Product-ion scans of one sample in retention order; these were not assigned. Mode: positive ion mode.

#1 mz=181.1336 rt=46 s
MZ: 86.081,99.046,125.080,136.094,139.961,141.957,149.984,153.137,157.980,159.970,163.077,168.079,173.026,181.135
RelativeIntensity: 12,14,13,13,20,43,13,48,30,40,21,16,12,100

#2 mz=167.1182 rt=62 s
MZ: 84.080,84.959,85.064,98.098,102.970,103.021,121.074,139.121,145.025,146.063,149.111,149.957,155.065,167.119
RelativeIntensity: 16,28,12,12,30,19,15,98,17,12,24,19,15,100

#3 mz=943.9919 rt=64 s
MZ: 180.071,203.052,233.129,237.122,246.916,317.803,428.950,430.828,431.089,584.007,593.765,730.693,819.682,943.987
RelativeIntensity: 7,7,6,7,7,6,8,10,7,7,7,13,8,100

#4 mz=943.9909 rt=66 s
MZ: 107.967,148.008,219.111,289.108,345.852,380.848,456.805,556.882,563.027,597.935,604.373,661.579,886.224,943.991
RelativeIntensity: 15,10,11,11,9,9,10,14,12,12,9,10,10,100

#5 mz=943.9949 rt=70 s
MZ: 124.036,219.110,234.133,359.846,421.158,434.717,477.934,522.606,536.651,593.924,606.116,664.845,692.796,944.002
RelativeIntensity: 11,13,11,20,10,13,13,11,10,11,11,11,11,100

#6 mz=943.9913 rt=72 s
MZ: 194.947,249.160,321.082,389.018,426.780,454.959,458.841,501.450,521.804,527.826,580.750,664.583,779.719,943.992
RelativeIntensity: 8,8,9,10,8,8,11,8,12,8,8,8,10,100

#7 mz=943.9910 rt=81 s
MZ: 158.967,223.100,233.129,242.044,311.070,327.364,353.874,526.153,528.879,546.775,576.937,597.693,602.648,943.988
RelativeIntensity: 7,7,10,7,10,6,6,10,7,7,7,8,7,100

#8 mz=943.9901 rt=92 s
MZ: 80.947,260.960,299.819,369.440,370.776,416.104,520.608,522.817,524.177,548.900,599.050,681.869,707.043,943.991
RelativeIntensity: 9,10,9,8,8,9,12,8,8,8,11,7,7,100

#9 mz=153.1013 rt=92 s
MZ: 85.079,106.989,107.061,110.068,113.962,122.085,123.084,128.986,131.964,134.060,146.055,153.100
RelativeIntensity: 14,11,12,12,8,7,6,16,12,27,10,100

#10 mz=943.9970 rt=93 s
MZ: 219.112,233.129,297.936,347.700,386.969,440.898,445.987,499.816,514.773,542.883,552.100,562.960,699.321,943.997
RelativeIntensity: 14,12,8,8,9,8,8,8,8,8,8,7,8,100

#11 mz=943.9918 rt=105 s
MZ: 131.956,197.142,223.106,237.119,300.076,303.857,304.968,431.967,552.859,574.061,577.827,806.729,810.524,943.992
RelativeIntensity: 10,14,14,10,10,16,9,10,11,10,10,9,13,100

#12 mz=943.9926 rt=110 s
MZ: 162.052,181.017,183.097,288.029,321.083,409.948,415.318,469.405,501.053,521.518,677.829,750.434,854.722,943.986
RelativeIntensity: 11,8,10,10,9,9,12,9,8,10,9,9,8,100

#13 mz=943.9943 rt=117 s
MZ: 197.134,203.065,217.063,250.222,306.981,339.008,450.897,507.877,514.785,566.793,594.848,603.400,654.864,943.994
RelativeIntensity: 9,9,10,11,9,10,11,11,9,13,12,14,9,100

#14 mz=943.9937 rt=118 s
MZ: 233.121,241.139,435.942,525.940,535.314,564.776,573.854,606.825,610.817,655.743,664.576,731.399,823.716,944.005
RelativeIntensity: 10,14,11,12,12,11,12,13,12,11,11,12,11,100

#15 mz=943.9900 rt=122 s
MZ: 185.944,223.127,233.129,296.991,317.114,506.966,508.990,514.945,518.938,551.862,675.978,725.852,876.834,943.994
RelativeIntensity: 10,11,23,10,13,10,11,10,10,13,13,13,12,100

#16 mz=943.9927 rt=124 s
MZ: 209.075,219.111,221.922,244.009,284.997,294.231,330.898,433.036,519.401,601.851,616.826,626.349,652.506,943.983
RelativeIntensity: 10,9,12,11,10,10,8,9,14,10,11,8,9,100

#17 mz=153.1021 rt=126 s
MZ: 78.984,81.050,83.066,93.036,109.028,110.057,113.963,123.093,135.031,135.088,137.081,140.038,143.974,153.104
RelativeIntensity: 12,10,13,11,10,13,13,13,12,41,10,19,10,100

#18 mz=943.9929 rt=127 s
MZ: 159.978,189.987,197.127,219.114,235.128,237.126,287.161,345.777,362.071,441.379,552.004,585.422,613.666,943.997
RelativeIntensity: 11,15,9,8,10,9,13,10,9,11,9,9,13,100

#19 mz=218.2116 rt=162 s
MZ: 88.069,111.074,120.081,130.998,136.076,174.049,195.023,200.128,215.020,218.213
RelativeIntensity: 7,5,4,8,8,9,11,7,8,100

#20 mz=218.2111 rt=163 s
MZ: 85.961,102.090,106.085,129.001,159.091,173.091,176.070,200.182,201.172,206.947,218.214
RelativeIntensity: 13,9,6,6,4,7,6,7,11,6,100

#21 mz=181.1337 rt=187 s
MZ: 84.079,85.070,98.987,107.072,135.074,141.941,141.960,149.980,153.140,155.115,157.990,163.079,170.085,181.136
RelativeIntensity: 12,9,8,9,9,9,27,10,54,11,15,14,10,100

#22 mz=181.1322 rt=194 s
MZ: 97.075,116.002,118.942,120.082,123.089,127.114,128.969,136.954,153.136,154.145,157.988,159.974,176.107,181.135
RelativeIntensity: 9,9,19,8,8,6,9,7,38,7,8,4,13,100

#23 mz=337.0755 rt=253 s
MZ: 84.958,91.056,117.996,138.025,145.085,166.913,197.038,225.064,279.021,289.108,313.205,333.123,335.235,337.075
RelativeIntensity: 15,10,13,15,11,10,10,12,17,11,10,9,14,100

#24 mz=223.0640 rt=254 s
MZ: 84.958,93.937,100.991,148.058,149.021,154.073,159.970,163.003,169.031,180.982,191.000,207.038,210.012,223.065
RelativeIntensity: 28,27,31,30,28,31,26,23,56,26,65,44,21,100

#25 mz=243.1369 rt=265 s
MZ: 84.091,109.099,120.083,138.046,154.078,162.004,169.051,172.115,177.975,182.950,183.036,193.063,222.025,243.136
RelativeIntensity: 9,9,26,11,9,9,12,13,14,8,14,11,10,100

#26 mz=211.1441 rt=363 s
MZ: 86.095,98.059,114.089,115.097,137.067,138.122,154.076,155.148,166.130,183.146,184.153,192.102,194.116,211.146
RelativeIntensity: 13,9,7,4,5,4,8,8,3,4,5,4,5,100

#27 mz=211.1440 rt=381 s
MZ: 86.095,98.061,114.084,135.958,139.116,140.050,154.070,155.147,166.117,184.161,209.126,211.146
RelativeIntensity: 14,9,4,5,7,4,11,4,4,9,6,100

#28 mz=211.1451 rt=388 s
MZ: 86.094,114.081,133.980,139.131,151.097,155.156,183.151,185.164,194.120,211.146
RelativeIntensity: 24,7,6,5,4,4,10,4,3,100

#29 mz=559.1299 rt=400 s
MZ: 149.043,210.013,223.064,225.061,227.042,264.881,299.077,301.065,355.066,357.078,372.099,373.099,374.103,559.131
RelativeIntensity: 4,3,4,6,6,3,3,4,4,3,4,11,4,100

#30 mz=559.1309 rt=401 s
MZ: 223.064,224.064,225.057,226.045,227.043,299.064,301.062,355.073,357.068,358.074,371.096,372.101,373.100,559.131
RelativeIntensity: 8,4,9,3,4,4,5,3,7,5,4,6,10,100

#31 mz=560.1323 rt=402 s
MZ: 209.031,225.049,226.065,227.043,228.029,287.006,301.061,302.060,356.071,357.066,358.075,373.100,374.098,560.134
RelativeIntensity: 5,9,9,9,7,5,8,5,5,11,7,11,10,100

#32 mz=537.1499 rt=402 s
MZ: 209.012,223.061,225.048,227.024,267.005,268.000,285.010,297.084,299.066,355.074,356.075,357.074,371.104,372.106
RelativeIntensity: 20,31,75,22,19,22,33,19,32,100,28,26,70,19

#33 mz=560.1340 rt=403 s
MZ: 192.999,220.907,222.947,225.059,227.040,268.995,301.059,302.062,358.078,359.062,362.026,374.092,558.262,560.133
RelativeIntensity: 5,7,8,13,22,11,8,6,16,8,7,13,6,100

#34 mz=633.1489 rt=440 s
MZ: 207.032,224.067,225.058,226.043,299.064,300.060,301.062,356.070,357.067,358.070,371.101,372.104,373.102,633.147
RelativeIntensity: 11,11,14,19,30,13,12,18,25,12,17,13,20,100

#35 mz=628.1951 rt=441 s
MZ: 223.064,225.042,266.999,285.010,297.084,299.063,355.070,356.069,357.068,371.101,372.100,373.091,429.089,445.123
RelativeIntensity: 70,65,17,31,26,54,91,33,15,100,35,16,15,14

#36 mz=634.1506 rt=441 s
MZ: 225.040,225.062,226.043,227.040,287.008,301.059,302.063,355.068,356.071,357.068,358.075,373.105,374.102,634.150
RelativeIntensity: 11,9,7,7,6,11,5,6,9,11,7,8,12,100

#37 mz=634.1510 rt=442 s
MZ: 224.072,225.046,226.050,227.042,285.008,287.011,301.060,356.073,357.066,362.030,372.102,373.097,374.100,634.150
RelativeIntensity: 7,11,8,10,8,13,7,7,13,8,8,12,13,100

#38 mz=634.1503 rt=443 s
MZ: 225.043,226.054,227.038,267.006,268.982,284.022,287.017,300.062,357.069,358.061,373.098,374.104,432.088,634.153
RelativeIntensity: 14,10,22,9,8,9,8,9,15,8,22,8,8,100

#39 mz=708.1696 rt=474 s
MZ: 223.064,225.045,226.046,227.037,270.977,286.012,299.060,356.073,357.067,372.102,373.099,374.100,432.086,708.172
RelativeIntensity: 7,15,9,10,7,7,8,6,16,12,15,7,8,100

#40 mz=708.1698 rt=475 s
MZ: 223.066,225.044,227.039,285.021,287.007,299.062,300.059,301.060,356.071,361.030,371.101,372.097,373.097,708.170
RelativeIntensity: 9,23,9,7,14,14,10,20,8,10,8,9,17,100

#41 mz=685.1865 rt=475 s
MZ: 167.055,223.062,225.042,285.007,299.063,355.071,356.073,359.030,371.078,371.105,373.089,429.091,430.099,445.120
RelativeIntensity: 33,57,85,79,63,68,34,83,38,75,38,100,33,68

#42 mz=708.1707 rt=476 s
MZ: 225.040,227.042,268.991,287.010,300.065,301.060,356.069,357.067,358.072,361.027,371.098,432.086,448.118,708.170
RelativeIntensity: 22,15,10,11,10,16,13,14,11,16,10,15,12,100

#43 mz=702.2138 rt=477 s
MZ: 223.063,225.044,266.999,281.048,285.015,299.061,355.070,359.030,371.105,372.105,373.105,429.090,445.126,446.121
RelativeIntensity: 71,70,30,30,68,85,70,30,100,45,45,31,48,30

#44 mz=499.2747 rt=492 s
MZ: 82.944,99.056,124.053,133.976,177.110,211.148,213.157,242.840,272.038,294.939,441.238,455.321,456.321,499.269
RelativeIntensity: 14,6,7,10,9,8,9,7,7,6,10,8,9,100

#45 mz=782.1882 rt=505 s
MZ: 223.065,225.045,227.042,285.011,299.063,300.064,301.061,355.070,356.071,357.068,371.103,372.099,373.099,782.188
RelativeIntensity: 30,53,34,36,70,42,43,29,24,40,33,31,51,100

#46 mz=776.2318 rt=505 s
MZ: 167.056,223.065,225.044,285.010,297.083,299.064,355.070,356.070,371.102,372.103,373.099,429.089,445.122,446.119
RelativeIntensity: 17,34,33,31,23,55,44,14,100,38,20,25,33,17

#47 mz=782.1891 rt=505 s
MZ: 223.069,225.047,226.045,285.011,299.068,300.061,301.061,355.070,357.067,371.098,372.109,373.100,374.100,782.181
RelativeIntensity: 27,36,46,54,57,40,34,41,56,39,29,78,37,100

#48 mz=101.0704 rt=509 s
MZ: 83.085,101.071
RelativeIntensity: 8,100

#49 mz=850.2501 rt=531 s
MZ: 223.063,225.043,285.009,297.083,299.062,355.070,356.070,359.029,371.101,372.103,373.099,429.088,445.121,446.121
RelativeIntensity: 26,30,30,18,45,57,19,19,100,27,18,26,40,20

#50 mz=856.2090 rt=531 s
MZ: 223.063,225.044,285.010,299.062,300.064,301.061,355.071,356.073,357.069,371.101,372.102,373.099,447.120,856.209
RelativeIntensity: 49,73,54,73,49,54,61,58,91,96,79,100,55,80

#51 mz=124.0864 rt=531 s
MZ: 124.035,124.087
RelativeIntensity: 15,100

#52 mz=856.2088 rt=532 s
MZ: 225.044,285.011,287.008,299.062,300.063,301.061,355.071,356.068,357.070,371.101,372.102,373.101,447.118,856.207
RelativeIntensity: 63,52,36,100,38,55,67,46,57,87,69,65,61,59

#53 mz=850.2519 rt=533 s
MZ: 167.054,225.044,265.018,281.052,285.008,299.061,355.074,356.075,359.028,371.099,372.103,429.088,445.126,807.995
RelativeIntensity: 17,41,19,22,20,76,51,32,43,100,33,34,55,47

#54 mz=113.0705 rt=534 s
MZ: 89.003,98.007,99.004,101.013,101.046,102.007,107.012,110.013,113.071
RelativeIntensity: 41,63,10,12,11,12,30,12,100

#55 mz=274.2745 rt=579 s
MZ: 88.071,133.033,134.010,188.033,216.079,230.052,233.123,258.274,272.288,274.276
RelativeIntensity: 11,8,6,12,6,7,6,8,10,100

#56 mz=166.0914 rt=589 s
MZ: 91.057,107.064,112.073,119.953,120.080,124.067,124.099,125.078,125.093,131.046,137.109,138.113,139.121,166.093
RelativeIntensity: 12,14,10,10,100,17,11,15,12,10,12,10,35,51

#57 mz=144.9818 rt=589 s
MZ: 121.966,123.965
RelativeIntensity: 100,13

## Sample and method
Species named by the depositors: Homo sapiens
Instrument: maXis
Study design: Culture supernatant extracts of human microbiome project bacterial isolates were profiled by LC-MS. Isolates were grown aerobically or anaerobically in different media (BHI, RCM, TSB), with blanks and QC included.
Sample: medium: reinforced clostridial medium; method: C18 reverse phase, positive ESI, maXis Impact HD; setting: anaerobic; extract: SPE, 100% methanol elution; strain: Clostridium symbiosum WAL-14673; material: culture supernatant
Project: HMP cultures full set
Keywords: bacteria, cultures, gut
Accession: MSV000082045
